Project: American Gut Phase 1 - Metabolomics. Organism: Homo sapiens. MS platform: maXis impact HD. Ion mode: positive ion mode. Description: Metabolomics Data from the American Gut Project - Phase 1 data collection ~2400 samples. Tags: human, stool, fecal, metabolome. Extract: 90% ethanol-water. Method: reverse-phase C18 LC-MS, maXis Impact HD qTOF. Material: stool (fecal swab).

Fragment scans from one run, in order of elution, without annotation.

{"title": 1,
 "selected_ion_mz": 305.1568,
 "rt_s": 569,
 "mz_values": [305.1557,303.1461,303.1099,275.1092,282.9285,262.8329,167.1034,261.1835,165.1245,260.1305],
 "intensity_values": [100,18,10,10,9,7,7,7,6,6]}

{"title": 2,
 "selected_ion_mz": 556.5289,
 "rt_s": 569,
 "mz_values": [473.3720,554.3556,553.8677,264.2633,538.5208,556.5355,554.4303,117.0890,133.0894,536.5051],
 "intensity_values": [100,91,90,88,72,72,67,61,61,57]}

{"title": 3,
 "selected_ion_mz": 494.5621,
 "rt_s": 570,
 "mz_values": [494.5641,98.9832,267.1759,492.3118,157.1240,437.2040,81.0715,308.8127,435.3561,255.2311],
 "intensity_values": [100,18,7,6,4,3,3,3,3,3]}

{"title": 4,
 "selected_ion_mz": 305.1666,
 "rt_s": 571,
 "mz_values": [113.0581,190.8680,212.2379,285.2850,303.1455],
 "intensity_values": [100,90,51,51,46]}

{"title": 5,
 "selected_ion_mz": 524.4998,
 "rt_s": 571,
 "mz_values": [522.5953,506.4880,190.9023,264.2682,282.2827,102.1356,259.2382,507.4973,152.0472,375.2473],
 "intensity_values": [100,41,40,23,14,11,11,9,9,8]}

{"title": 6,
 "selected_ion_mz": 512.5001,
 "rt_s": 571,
 "mz_values": [512.5002,494.4966,510.3914,266.9378,190.8962,351.0502,131.0683,284.2955,264.2776,181.9483],
 "intensity_values": [100,71,45,35,34,32,30,30,29,27]}

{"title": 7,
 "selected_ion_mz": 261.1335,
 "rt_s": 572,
 "mz_values": [261.1301,174.9478,174.1283,179.1027],
 "intensity_values": [100,7,5,4]}

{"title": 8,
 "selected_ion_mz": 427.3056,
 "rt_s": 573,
 "mz_values": [427.3010,138.0158,165.0966,425.3203,85.0255,153.1219,299.1874,196.9291,283.2638,390.3553],
 "intensity_values": [100,15,13,13,11,10,8,8,8,8]}

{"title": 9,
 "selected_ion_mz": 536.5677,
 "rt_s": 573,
 "mz_values": [282.2785,284.2955,520.5086,299.3028,256.2657,238.2548,283.2906,444.3865,363.1833,517.4079],
 "intensity_values": [100,72,68,34,32,26,21,18,15,15]}

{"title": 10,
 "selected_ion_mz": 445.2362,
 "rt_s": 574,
 "mz_values": [445.2415,443.3201,443.2082,443.3975,189.1463,217.1335,385.2617,400.2139,205.0156,361.0228],
 "intensity_values": [100,23,7,5,5,5,4,4,4,3]}

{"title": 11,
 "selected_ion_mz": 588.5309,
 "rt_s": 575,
 "mz_values": [570.5261,264.2680,265.2720,571.5264,282.2769,570.4723,253.2710,585.4793,553.5076,586.9044],
 "intensity_values": [100,85,37,23,16,15,14,9,9,9]}

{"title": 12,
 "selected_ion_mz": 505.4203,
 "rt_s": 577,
 "mz_values": [503.2810,505.4224,241.1163,503.4518,171.0668,399.2272,457.2587,387.8152,99.1137,207.0241],
 "intensity_values": [100,87,12,11,10,10,9,8,8,8]}

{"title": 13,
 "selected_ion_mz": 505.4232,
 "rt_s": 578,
 "mz_values": [503.2838,505.4253,503.1997,213.0632,503.3775,239.0860,457.2721,415.2311,141.1620,168.0754],
 "intensity_values": [100,57,13,11,8,7,7,7,6,6]}

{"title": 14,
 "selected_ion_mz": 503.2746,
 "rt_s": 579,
 "mz_values": [457.2783,501.3391,484.4183,336.9875,286.8194,357.1880,319.1774,444.3019,197.0851,441.2163],
 "intensity_values": [100,93,35,33,32,29,27,26,24,22]}

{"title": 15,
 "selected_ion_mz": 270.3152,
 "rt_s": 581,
 "mz_values": [270.3174,200.9812,101.0682,226.1242,227.2466,268.2643],
 "intensity_values": [100,6,6,6,5,5]}

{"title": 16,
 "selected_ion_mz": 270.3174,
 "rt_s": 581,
 "mz_values": [270.3144,85.0992,156.0165,173.0882,108.0412,141.1454],
 "intensity_values": [100,8,6,6,5,4]}

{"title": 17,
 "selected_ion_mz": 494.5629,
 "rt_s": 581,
 "mz_values": [494.5646,98.9812,491.3501,306.2244,267.1714,457.3387,377.1452,295.1119,438.2331,492.5592],
 "intensity_values": [100,14,4,4,4,4,3,3,3,3]}

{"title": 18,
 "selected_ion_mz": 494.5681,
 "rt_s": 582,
 "mz_values": [494.5641,457.3497,267.1658,489.8126,84.0413,175.1465,492.5206,452.2449,191.0887,476.1783],
 "intensity_values": [100,4,4,3,3,3,3,3,3,3]}

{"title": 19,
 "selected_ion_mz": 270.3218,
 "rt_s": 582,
 "mz_values": [95.0862,224.1390],
 "intensity_values": [100,82]}

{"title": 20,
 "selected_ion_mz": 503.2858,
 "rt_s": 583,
 "mz_values": [503.2825,501.3302,187.8935,501.3782,147.1125,457.2767,357.1910,500.3632,457.3022,500.2968],
 "intensity_values": [100,8,6,5,5,4,4,4,3,3]}

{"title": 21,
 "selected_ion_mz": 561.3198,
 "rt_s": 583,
 "mz_values": [559.3794,561.3245,282.2811,310.3117,559.5189,515.3273,327.3366,546.5405,124.0854,515.3635],
 "intensity_values": [100,74,24,19,15,12,10,8,7,7]}

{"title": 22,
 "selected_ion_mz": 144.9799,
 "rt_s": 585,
 "mz_values": [121.9648,131.9602,144.9812,129.9680,85.0357],
 "intensity_values": [100,63,31,7,6]}

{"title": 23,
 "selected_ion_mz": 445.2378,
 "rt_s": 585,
 "mz_values": [445.2435,443.3385,443.3014,399.2336,285.1299,400.2444,273.7433,107.9602,166.0940,323.1083],
 "intensity_values": [100,34,22,14,8,8,6,5,5,5]}

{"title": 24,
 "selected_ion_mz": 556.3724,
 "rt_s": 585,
 "mz_values": [553.3542,553.3281,554.4114,553.2545,87.0430,553.2299,183.0525,553.5425,89.0560,313.2789],
 "intensity_values": [100,82,76,69,66,59,51,48,42,42]}

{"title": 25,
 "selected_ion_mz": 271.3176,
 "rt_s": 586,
 "mz_values": [271.3164,85.0989,254.2438,230.2498],
 "intensity_values": [100,26,23,19]}

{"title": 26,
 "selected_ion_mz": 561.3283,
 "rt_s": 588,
 "mz_values": [561.3271,559.3804,310.3115,559.5106,515.3156,457.2804,282.2706,286.2998,139.0728,140.0818],
 "intensity_values": [100,94,21,14,11,8,5,5,5,4]}

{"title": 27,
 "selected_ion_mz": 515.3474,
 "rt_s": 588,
 "mz_values": [515.3547,181.9475,513.5032,99.0423,427.2600,429.2675,462.3555,183.0631,430.0060,87.0431],
 "intensity_values": [100,9,7,6,6,6,6,5,5,5]}

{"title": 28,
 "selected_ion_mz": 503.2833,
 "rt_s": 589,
 "mz_values": [503.2830,501.3231,457.2657,501.3725,133.0855,357.1862,107.9623,387.1849,215.0703,499.9372],
 "intensity_values": [100,10,7,6,5,4,4,3,3,3]}

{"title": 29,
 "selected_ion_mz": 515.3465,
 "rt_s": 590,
 "mz_values": [513.5029,513.3414,512.3788,188.9061,283.2678,119.0830,484.0552,182.0802,325.3112,512.5043],
 "intensity_values": [100,78,49,47,47,45,42,38,37,37]}

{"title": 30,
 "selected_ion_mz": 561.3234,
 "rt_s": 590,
 "mz_values": [559.3795,561.3223,559.5145,264.2687,515.3124,546.5244,310.3049,168.0825,265.2729,282.2795],
 "intensity_values": [100,94,24,15,13,12,11,8,8,7]}

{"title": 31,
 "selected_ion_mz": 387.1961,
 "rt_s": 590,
 "mz_values": [387.1976,385.2596,313.1667,341.2204,121.0933,368.0194,282.2802,178.1632,352.1640,371.2280],
 "intensity_values": [100,18,6,6,4,4,4,4,3,3]}

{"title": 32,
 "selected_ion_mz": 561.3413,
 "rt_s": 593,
 "mz_values": [559.3826,264.2675,282.2804,559.4991,546.5175,310.3113,265.2772,399.2034,376.9741,515.3140],
 "intensity_values": [100,28,16,15,14,11,10,8,8,7]}

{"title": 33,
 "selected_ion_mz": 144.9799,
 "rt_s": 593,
 "mz_values": [121.9654,131.9601,144.9811,122.9609,132.9566],
 "intensity_values": [100,58,28,4,3]}

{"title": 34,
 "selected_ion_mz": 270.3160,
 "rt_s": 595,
 "mz_values": [270.3167,80.0214,162.0138,252.1540,85.0991,255.2279],
 "intensity_values": [100,6,6,6,5,4]}

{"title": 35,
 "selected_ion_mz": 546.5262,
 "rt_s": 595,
 "mz_values": [264.2674,546.5259,479.3232,282.2802,265.2751,528.5202,266.2843,252.2685,367.2551,544.6259],
 "intensity_values": [100,60,16,15,12,11,9,8,7,7]}

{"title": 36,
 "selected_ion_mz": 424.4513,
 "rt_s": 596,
 "mz_values": [424.4554,200.2024,422.2300,384.7281,120.9715,266.1748,149.1048,177.1165,405.3200,82.9449],
 "intensity_values": [100,17,10,9,9,8,7,7,7,7]}

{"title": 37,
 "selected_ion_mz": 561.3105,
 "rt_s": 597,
 "mz_values": [264.2669,559.3808,282.2810,546.5268,559.5174,265.2704,516.3302,311.3079,528.5191,273.8619],
 "intensity_values": [100,91,50,38,26,15,14,10,10,9]}

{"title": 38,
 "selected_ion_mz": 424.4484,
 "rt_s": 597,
 "mz_values": [424.4547,90.9734,223.1172,357.1493,422.2082,377.3295,172.1718,156.8670,195.1201,203.0445],
 "intensity_values": [100,28,15,14,14,11,10,9,9,9]}

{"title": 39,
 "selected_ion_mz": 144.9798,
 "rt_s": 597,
 "mz_values": [121.9656,131.9605,144.9807,122.9741,103.9555,80.9380],
 "intensity_values": [100,60,21,6,5,2]}

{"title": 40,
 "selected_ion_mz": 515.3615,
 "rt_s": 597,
 "mz_values": [515.3546,512.4999,322.9945,513.5089,257.2617,312.1040,476.1965,359.1887,184.0336,191.0853],
 "intensity_values": [100,11,6,5,4,4,4,4,3,3]}

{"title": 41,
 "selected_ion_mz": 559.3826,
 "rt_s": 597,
 "mz_values": [559.3799,87.0433,90.9752,203.1296,556.3799,557.3940,457.2755,115.0802,264.2695,556.9230],
 "intensity_values": [100,13,10,9,9,8,7,7,7,7]}

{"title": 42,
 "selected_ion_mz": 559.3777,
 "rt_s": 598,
 "mz_values": [559.3807,87.0407,557.3669,264.2706,556.3840,515.3185,326.9556,88.0483,238.1415,400.3340],
 "intensity_values": [100,8,6,5,5,4,3,3,3,3]}

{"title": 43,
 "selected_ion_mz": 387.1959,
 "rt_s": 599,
 "mz_values": [387.1983,385.2646,341.1897,223.0967,371.1813,267.1697,335.2068,260.0915,286.8123,367.1544],
 "intensity_values": [100,24,7,7,7,5,5,5,5,4]}

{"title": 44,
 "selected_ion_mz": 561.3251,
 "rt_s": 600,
 "mz_values": [559.3814,561.3232,559.5137,264.2695,515.3210,282.2715,546.5211,437.2990,87.0429,282.2265],
 "intensity_values": [100,88,19,13,13,8,8,7,6,6]}

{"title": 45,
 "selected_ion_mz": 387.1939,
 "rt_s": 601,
 "mz_values": [387.1990,385.2598,341.1924,304.9374,304.9838,385.1576,342.2017,95.0854,283.1579,323.9611],
 "intensity_values": [100,18,17,9,6,6,6,5,4,4]}

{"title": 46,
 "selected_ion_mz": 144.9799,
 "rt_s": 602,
 "mz_values": [121.9656,144.9823,131.9595,132.9610,85.0301,98.9487],
 "intensity_values": [100,60,51,9,3,2]}

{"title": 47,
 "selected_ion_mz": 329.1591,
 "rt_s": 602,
 "mz_values": [158.9655,327.2162,194.0646,283.1599,289.1524,240.1692,90.9717,284.2843,117.0704,261.1537],
 "intensity_values": [100,87,70,70,60,57,51,43,41,40]}

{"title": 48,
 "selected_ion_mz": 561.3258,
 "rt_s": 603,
 "mz_values": [561.3237,559.3795,559.5256,559.3276,264.2763,309.3284,457.2839,515.3256,297.2940,558.5018],
 "intensity_values": [100,65,14,11,9,6,6,5,5,4]}

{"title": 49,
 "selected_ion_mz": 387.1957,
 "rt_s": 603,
 "mz_values": [387.1998,385.2598,385.2928,341.1901,226.9150,204.1411,347.6565,89.0616,385.2157,272.1603],
 "intensity_values": [100,46,20,11,9,8,7,6,6,5]}

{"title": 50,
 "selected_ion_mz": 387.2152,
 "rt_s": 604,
 "mz_values": [385.2546,90.9738,341.1897,385.2198,283.1472,342.1952,371.2205,121.0645,368.3346,269.0842],
 "intensity_values": [100,46,46,33,32,29,27,23,21,17]}

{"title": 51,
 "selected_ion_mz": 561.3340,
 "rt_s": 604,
 "mz_values": [559.3794,561.3257,559.5117,189.0458,515.3189,282.2750,469.3084,309.3204,557.4019,473.2758],
 "intensity_values": [100,89,20,7,7,7,6,6,6,5]}

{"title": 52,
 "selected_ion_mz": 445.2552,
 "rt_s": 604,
 "mz_values": [443.3347,443.3006,399.2380,299.3308,443.1690,160.0272,341.1873,389.1614,170.1123,107.9533],
 "intensity_values": [100,81,52,24,22,21,18,18,15,15]}

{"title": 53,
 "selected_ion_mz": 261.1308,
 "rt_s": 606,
 "mz_values": [261.1307,189.0937,90.9740,233.0795,243.0757,189.1437,203.1143,185.0569],
 "intensity_values": [100,8,6,6,6,6,4,4]}

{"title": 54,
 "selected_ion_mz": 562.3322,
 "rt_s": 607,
 "mz_values": [559.3824,560.3817,562.3324,559.5177,560.5154,515.3242,283.2877,310.3097,296.9202,282.2815],
 "intensity_values": [100,40,39,19,14,14,14,11,7,7]}

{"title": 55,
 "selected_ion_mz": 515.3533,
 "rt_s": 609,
 "mz_values": [515.3550,512.4999,512.3740,513.3576,459.8077,194.9097,218.0819,513.5376,513.1146,508.3039],
 "intensity_values": [100,12,9,8,5,5,4,4,4,4]}

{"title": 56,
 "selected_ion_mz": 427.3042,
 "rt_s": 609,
 "mz_values": [427.3030,90.9734,425.3129,137.0599,424.4775,89.0339,182.9723,258.8884,408.3421,420.7647],
 "intensity_values": [100,22,14,10,10,9,9,8,8,8]}

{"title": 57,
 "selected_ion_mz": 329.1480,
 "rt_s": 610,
 "mz_values": [283.1425,90.9754,184.9810,327.2697,158.9581,227.0137,327.2150,221.2265,237.1402,225.1053],
 "intensity_values": [100,90,80,61,59,55,55,43,39,37]}

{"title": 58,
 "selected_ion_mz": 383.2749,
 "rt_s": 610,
 "mz_values": [383.2752,338.3372,121.1033,381.3194,111.1162,173.0813,149.0938,322.1990,80.9439,189.1004],
 "intensity_values": [100,19,15,12,11,9,8,8,7,6]}

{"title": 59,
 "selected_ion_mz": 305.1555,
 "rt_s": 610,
 "mz_values": [305.1575,303.1460,270.1693,168.0920,226.1054],
 "intensity_values": [100,20,9,4,4]}

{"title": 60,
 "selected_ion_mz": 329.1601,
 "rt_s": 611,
 "mz_values": [329.1570,327.2074,176.9898,158.9629,327.2571,90.9646,96.0503,283.1493,242.2829,263.8852],
 "intensity_values": [100,19,12,10,8,8,8,8,7,6]}

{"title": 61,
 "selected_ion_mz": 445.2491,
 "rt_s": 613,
 "mz_values": [445.2431,443.2946,443.3307,399.2359,443.1992,443.1278,307.2164,342.2051,217.1561,306.9894],
 "intensity_values": [100,29,25,14,6,5,5,5,4,3]}

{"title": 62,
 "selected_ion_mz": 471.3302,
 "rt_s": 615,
 "mz_values": [471.3284,468.5399,229.1411,214.0262,430.9783,468.3936,469.2729,401.0472,142.1236,175.0570],
 "intensity_values": [100,13,5,4,4,4,4,4,3,3]}

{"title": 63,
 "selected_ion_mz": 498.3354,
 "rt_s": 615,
 "mz_values": [495.5716,496.5745,495.5240,496.3281,87.0468,261.1707,495.3424,495.1729,495.3082,495.4216],
 "intensity_values": [100,34,17,13,10,10,10,10,9,9]}

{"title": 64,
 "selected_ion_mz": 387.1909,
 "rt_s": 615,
 "mz_values": [385.2578,341.1885,90.9728,177.1070,104.9909,87.0433,327.1408,371.2367,216.9172,341.9650],
 "intensity_values": [100,32,13,12,11,10,10,10,9,9]}

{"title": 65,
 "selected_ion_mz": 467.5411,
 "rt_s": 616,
 "mz_values": [467.5373,407.2067,95.0849,383.1097,311.2810,422.3479,159.1190,455.1176,187.0781,330.1422],
 "intensity_values": [100,12,12,12,11,11,10,9,9,8]}

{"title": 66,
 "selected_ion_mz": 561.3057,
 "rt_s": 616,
 "mz_values": [559.3810,559.5170,310.3127,515.3349,296.9109,399.2313,549.2620,516.3160,387.1707,497.5078],
 "intensity_values": [100,39,20,15,9,9,8,7,7,7]}

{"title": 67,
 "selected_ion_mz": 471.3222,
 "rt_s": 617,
 "mz_values": [471.3271,468.4247,469.2530,469.4257,468.5396,426.3051,469.1983,90.9757,427.0348,409.3853],
 "intensity_values": [100,12,9,8,6,5,4,4,4,4]}

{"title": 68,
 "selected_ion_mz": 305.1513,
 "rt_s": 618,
 "mz_values": [90.9744,303.1543,131.0568,303.3027],
 "intensity_values": [100,94,84,69]}

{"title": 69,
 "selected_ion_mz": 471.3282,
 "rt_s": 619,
 "mz_values": [471.3275,284.1803,468.4302,467.5221,468.5428,469.3061,143.1021,429.2625,169.0870,469.4025],
 "intensity_values": [100,12,10,10,10,9,8,8,7,6]}

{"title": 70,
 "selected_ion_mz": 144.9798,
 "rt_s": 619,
 "mz_values": [121.9652,131.9606,144.9813,132.0132],
 "intensity_values": [100,72,51,3]}

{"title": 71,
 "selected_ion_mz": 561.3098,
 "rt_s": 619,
 "mz_values": [559.3790,559.5150,515.3146,282.2834,516.3330,559.4412,513.3588,546.5379,559.1379,343.1697],
 "intensity_values": [100,59,13,6,6,5,5,4,4,4]}

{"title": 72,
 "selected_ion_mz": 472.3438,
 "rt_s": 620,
 "mz_values": [472.3386,203.0734,253.1187,428.9915,469.3152,198.9903,220.9348,405.0274,335.3093,215.7843],
 "intensity_values": [100,21,16,16,16,13,13,13,12,11]}

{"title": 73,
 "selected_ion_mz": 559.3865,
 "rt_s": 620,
 "mz_values": [559.3801,556.3690,458.2802,243.1740,373.9956,476.9802,516.3223,515.2525,81.0200,303.1919],
 "intensity_values": [100,13,12,11,11,10,10,9,9,8]}

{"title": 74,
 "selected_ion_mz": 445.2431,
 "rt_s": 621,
 "mz_values": [445.2403,443.3333,443.2968,138.0459,399.2422,87.0417,428.9502,429.0917,219.0261,427.2713],
 "intensity_values": [100,19,8,5,5,4,4,4,3,3]}

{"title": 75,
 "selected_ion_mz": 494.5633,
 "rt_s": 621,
 "mz_values": [494.5651,270.3131,97.0840,313.2759,492.5511,438.4696,451.7544,203.1210,283.2689,90.9759],
 "intensity_values": [100,4,4,4,4,4,4,3,3,3]}

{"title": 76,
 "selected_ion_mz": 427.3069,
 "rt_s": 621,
 "mz_values": [427.3012,311.2947,398.0523,333.1256,425.2134,354.8960,190.9047,319.6993,90.9687,385.9455],
 "intensity_values": [100,9,6,5,5,4,4,4,4,4]}

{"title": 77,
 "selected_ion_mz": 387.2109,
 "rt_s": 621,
 "mz_values": [385.2600,341.1920,295.1856,147.8989,168.0763,211.1355,226.7684,282.3236,369.1819,283.1532],
 "intensity_values": [100,40,24,19,15,12,11,10,10,10]}

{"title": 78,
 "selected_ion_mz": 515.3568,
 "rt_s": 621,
 "mz_values": [515.3536,344.9771,469.3194,513.3803,253.8031,290.9464,284.2732,165.0700,512.8397,513.2950],
 "intensity_values": [100,6,5,5,5,5,4,4,3,3]}

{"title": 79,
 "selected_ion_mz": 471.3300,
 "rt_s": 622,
 "mz_values": [471.3305,468.5457,468.2555,428.9241,469.2850,318.8026,152.0350,393.2381,233.0099,180.1405],
 "intensity_values": [100,8,6,6,5,4,4,4,4,4]}

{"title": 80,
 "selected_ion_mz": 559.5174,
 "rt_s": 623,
 "mz_values": [559.5204,87.0418,556.3756,515.3271,90.9762,401.7618,321.2415,557.3874,557.3246,191.9022],
 "intensity_values": [100,8,7,7,4,4,3,3,3,3]}

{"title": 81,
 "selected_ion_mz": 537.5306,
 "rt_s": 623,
 "mz_values": [282.2769,537.5356,283.2839,281.2950,311.3012,471.7924,299.2993,275.8134,132.9876,256.2710],
 "intensity_values": [100,44,32,15,8,7,6,5,5,4]}

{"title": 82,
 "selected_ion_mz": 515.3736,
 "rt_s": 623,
 "mz_values": [513.3428,344.2252,348.9693,473.2653,469.8349,80.9414,140.0739,512.3747,513.5015,457.3513],
 "intensity_values": [100,66,59,56,52,48,48,48,48,42]}

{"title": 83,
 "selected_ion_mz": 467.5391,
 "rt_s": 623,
 "mz_values": [467.5387,393.7838,268.1452,135.1180,243.2836,465.2831,422.3542,464.4713,149.1252,409.1906],
 "intensity_values": [100,13,11,10,9,9,9,9,8,7]}

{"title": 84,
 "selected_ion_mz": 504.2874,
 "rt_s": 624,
 "mz_values": [504.2826,437.2043,457.2739,437.1676,475.2835,90.9749,357.1829,271.1549,502.0030,502.3767],
 "intensity_values": [100,26,21,16,15,15,15,14,13,13]}

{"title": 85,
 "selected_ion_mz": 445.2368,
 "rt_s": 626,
 "mz_values": [445.2400,443.2921,443.3369,399.2405,90.9767,404.9897,443.2575,314.7825,187.0288,417.2401],
 "intensity_values": [100,15,10,7,5,4,4,3,3,3]}

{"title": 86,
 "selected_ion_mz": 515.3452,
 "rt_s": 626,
 "mz_values": [304.9758,217.1360,512.3751,270.1092,312.2432,475.0031,344.9760,179.1421,469.3047,412.2628],
 "intensity_values": [100,80,78,66,63,61,59,56,56,54]}

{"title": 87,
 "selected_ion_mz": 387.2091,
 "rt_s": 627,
 "mz_values": [385.2554,341.1944,371.2287,321.2286,291.0596,175.1322,89.0568,133.0838,296.1953,217.0452],
 "intensity_values": [100,68,49,30,29,28,23,21,21,20]}

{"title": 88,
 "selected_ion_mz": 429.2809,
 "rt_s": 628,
 "mz_values": [429.2824,427.3062,90.9740,399.1327,207.1308,386.9701,167.0697,301.0098,218.9252,246.9577],
 "intensity_values": [100,84,11,8,7,7,7,7,6,6]}

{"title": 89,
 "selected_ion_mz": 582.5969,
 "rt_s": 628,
 "mz_values": [282.2795,537.5320,538.5464,281.2954,90.9780,283.2779,580.5779,300.3130,299.3008,539.5375],
 "intensity_values": [100,98,22,21,18,16,12,10,9,9]}

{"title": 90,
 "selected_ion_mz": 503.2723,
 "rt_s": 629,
 "mz_values": [457.2769,501.3350,370.3359,399.2233,501.3793,175.0624,319.0023,411.2765,168.0762,205.1303],
 "intensity_values": [100,78,51,44,29,28,28,28,27,27]}

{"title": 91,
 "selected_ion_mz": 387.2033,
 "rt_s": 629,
 "mz_values": [387.1999,385.2594,341.1974,385.2984,304.1614,371.2196,371.1569],
 "intensity_values": [100,44,27,16,6,4,4]}

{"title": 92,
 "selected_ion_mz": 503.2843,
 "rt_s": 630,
 "mz_values": [503.2818,501.3812,457.2840,399.2396,225.1287,447.2626,157.0566,368.2692,423.7105,501.3189],
 "intensity_values": [100,14,10,9,6,6,6,5,5,5]}
